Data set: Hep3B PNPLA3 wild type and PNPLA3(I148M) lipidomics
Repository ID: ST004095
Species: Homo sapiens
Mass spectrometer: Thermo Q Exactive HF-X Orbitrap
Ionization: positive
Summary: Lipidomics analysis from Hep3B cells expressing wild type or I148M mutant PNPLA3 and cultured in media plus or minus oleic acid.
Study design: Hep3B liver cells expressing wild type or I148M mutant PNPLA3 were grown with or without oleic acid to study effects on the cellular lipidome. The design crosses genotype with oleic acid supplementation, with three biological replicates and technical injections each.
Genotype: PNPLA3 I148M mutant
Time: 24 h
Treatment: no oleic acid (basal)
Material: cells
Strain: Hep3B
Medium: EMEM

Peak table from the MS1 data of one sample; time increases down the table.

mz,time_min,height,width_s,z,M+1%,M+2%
936.7971,19.40,1.8e6,9,1,70,-
507.4404,19.40,1.7e6,6,1,44,-
886.9815,19.40,1.1e6,7,1,58,-
313.1430,19.40,7.1e5,22,-,-,-
1798.4930,19.40,6.9e5,7,-,-,-
638.6268,19.40,5.9e5,8,-,-,-
649.5188,19.40,5.8e5,5,-,-,-
549.4874,19.41,5.8e6,7,1,32,-
834.7452,19.41,5.2e6,17,-,-,-
523.4720,19.41,4.5e6,5,1,41,-
214.4423,19.41,2.0e6,6,-,-,-
623.5031,19.41,1.8e6,5,-,-,-
1745.4593,19.41,1.8e6,4,1,130,77
759.6437,19.41,1.5e6,6,-,-,-
1771.4767,19.41,1.5e6,5,1,136,-
595.4713,19.41,1.4e6,5,-,-,-
1721.4554,19.41,1.2e6,5,1,74,-
1684.4475,19.41,1.1e6,5,1,75,-
895.6542,19.41,1.1e6,5,-,-,-
1657.4275,19.41,1.1e6,5,1,115,83
481.4247,19.41,1.1e6,5,-,-,-
563.5025,19.41,1.1e6,5,-,-,-
878.7307,19.41,1.0e6,7,-,-,-
861.3008,19.41,9.8e5,4,-,-,-
902.6282,19.41,9.8e5,7,-,-,-
1695.4436,19.41,9.5e5,4,1,158,78
1670.4338,19.41,8.8e5,4,-,-,-
912.7674,19.41,8.4e5,9,-,-,-
504.0406,19.41,8.3e5,23,-,-,-
1751.4163,19.41,7.8e5,5,-,-,-
223.6844,19.41,7.4e5,6,-,-,-
1689.4039,19.41,6.7e5,5,-,-,-
217.1810,19.41,6.7e5,4,-,-,-
223.6904,19.41,6.7e5,6,-,-,-
832.7848,19.41,6.5e5,5,-,-,-
889.6674,19.43,6.4e6,5,1,58,-
924.7678,19.43,4.0e6,5,1,59,-
804.7807,19.43,1.1e6,5,1,52,-
863.7512,19.43,8.5e5,10,-,-,-
330.2635,19.43,6.3e5,20,-,-,-
